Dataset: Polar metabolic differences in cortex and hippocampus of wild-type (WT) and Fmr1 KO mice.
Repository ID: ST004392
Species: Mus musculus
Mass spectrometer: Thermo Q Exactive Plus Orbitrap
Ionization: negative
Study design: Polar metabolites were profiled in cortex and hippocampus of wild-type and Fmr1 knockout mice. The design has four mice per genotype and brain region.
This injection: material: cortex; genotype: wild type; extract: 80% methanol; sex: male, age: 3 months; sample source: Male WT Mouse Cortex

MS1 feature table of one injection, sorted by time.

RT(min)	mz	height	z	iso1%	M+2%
6.86	134.035	6.8e4	-	-	-
6.86	118.040	6.7e4	-	-	-
6.86	187.108	5.8e4	-	-	-
6.86	372.971	4.6e4	-	-	-
6.86	162.066	4.3e4	-	-	-
6.86	93.008	4.1e4	-	-	-
6.86	259.130	3.4e4	-	-	-
6.89	128.034	2.6e5	1	6	-
6.89	101.023	1.7e5	-	-	-
6.89	173.957	9.7e4	-	-	-
6.89	133.051	8.5e4	-	-	-
6.89	168.077	7.1e4	-	-	-
6.89	122.035	7.1e4	-	-	-
6.89	124.050	4.1e4	-	-	-
6.89	140.985	4.0e4	-	-	-
6.91	147.029	2.5e5	-	-	-
6.91	111.008	2.0e5	-	-	-
6.91	232.924	1.8e5	-	-	-
6.91	216.087	1.1e5	-	-	-
6.91	317.112	4.7e4	-	-	-
6.91	485.141	4.4e4	-	-	-
6.91	278.088	3.1e4	1	13	-
6.91	292.892	3.0e4	-	-	-
6.93	145.061	5.8e4	-	-	-
6.93	336.899	5.1e4	-	-	-
6.93	258.015	4.0e4	-	-	-
6.93	308.013	3.7e4	-	-	-
6.93	111.044	3.0e4	-	-	-
6.96	242.041	1.1e5	-	-	-
6.96	130.022	7.2e4	-	-	-
6.96	372.225	6.8e4	-	-	-
6.96	429.152	5.1e4	-	-	-
6.96	300.040	4.9e4	-	-	-
6.96	372.094	4.3e4	-	-	-
6.96	170.081	4.1e4	-	-	-
6.96	156.943	4.1e4	-	-	-
6.96	166.065	3.3e4	-	-	-
6.96	354.032	3.0e5	-	-	-
6.96	405.105	7.0e4	-	-	-
6.98	225.055	1.1e5	1	9	-
